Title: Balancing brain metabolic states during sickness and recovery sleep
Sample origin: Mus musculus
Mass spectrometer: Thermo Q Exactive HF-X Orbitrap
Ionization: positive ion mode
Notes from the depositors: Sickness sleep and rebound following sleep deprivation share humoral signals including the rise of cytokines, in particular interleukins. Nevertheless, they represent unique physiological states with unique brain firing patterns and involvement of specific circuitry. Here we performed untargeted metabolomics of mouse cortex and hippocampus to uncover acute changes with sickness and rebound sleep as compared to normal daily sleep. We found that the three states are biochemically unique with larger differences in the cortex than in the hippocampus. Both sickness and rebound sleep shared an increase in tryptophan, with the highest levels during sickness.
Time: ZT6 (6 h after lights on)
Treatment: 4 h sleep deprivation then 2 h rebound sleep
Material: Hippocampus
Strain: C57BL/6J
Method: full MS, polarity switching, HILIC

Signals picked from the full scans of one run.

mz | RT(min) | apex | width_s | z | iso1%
147.0437 | 7.71 | 2.8e6 | 10 | 1 | 13
212.0695 | 7.71 | 1.1e6 | 9 | - | -
315.1574 | 7.71 | 7.7e5 | 47 | - | -
430.1370 | 7.71 | 6.3e5 | 9 | - | -
173.0205 | 7.71 | 5.9e5 | 9 | - | -
162.7138 | 7.71 | 5.4e5 | 8 | - | -
107.0700 | 7.71 | 5.4e5 | 344 | - | -
219.1335 | 7.71 | 5.1e5 | 8 | - | -
123.0712 | 7.71 | 4.3e5 | 9 | - | -
538.1606 | 7.71 | 3.4e5 | 86 | - | -
184.0670 | 7.71 | 3.1e5 | 9 | - | -
260.0578 | 7.71 | 2.8e5 | 8 | - | -
125.0505 | 7.72 | 3.0e6 | 10 | - | -
127.0757 | 7.72 | 2.3e6 | 10 | - | -
98.9839 | 7.72 | 2.3e6 | 10 | - | -
269.0387 | 7.72 | 1.3e6 | 10 | - | -
95.0489 | 7.72 | 1.2e6 | 10 | - | -
149.0505 | 7.72 | 1.2e6 | 11 | - | -
118.0648 | 7.72 | 7.3e5 | 14 | - | -
464.1415 | 7.72 | 7.1e5 | 161 | 1 | 28
121.0645 | 7.72 | 5.1e5 | 11 | - | -
194.1122 | 7.72 | 4.1e5 | 9 | - | -
365.1604 | 7.72 | 3.9e5 | 8 | - | -
375.1877 | 7.72 | 3.1e5 | 8 | - | -
144.0652 | 7.74 | 4.7e6 | 9 | 1 | 4
122.0809 | 7.74 | 4.5e6 | 12 | - | -
191.1046 | 7.74 | 4.2e6 | 8 | - | -
119.0489 | 7.74 | 3.2e6 | 10 | 1 | 8
91.0540 | 7.74 | 2.4e6 | 17 | - | -
156.0739 | 7.74 | 1.9e6 | 8 | - | -
121.0556 | 7.74 | 1.5e6 | 10 | - | -
172.1692 | 7.74 | 1.5e6 | 18 | 1 | 13
438.1575 | 7.74 | 1.2e6 | 8 | - | -
428.1304 | 7.74 | 1.2e6 | 8 | - | -
93.0608 | 7.74 | 7.9e5 | 9 | - | -
162.1044 | 7.74 | 7.7e5 | 10 | - | -
162.1205 | 7.74 | 7.5e5 | 10 | - | -
97.0557 | 7.74 | 7.0e5 | 9 | - | -
144.0959 | 7.74 | 6.6e5 | 8 | - | -
115.0863 | 7.74 | 6.0e5 | 8 | - | -
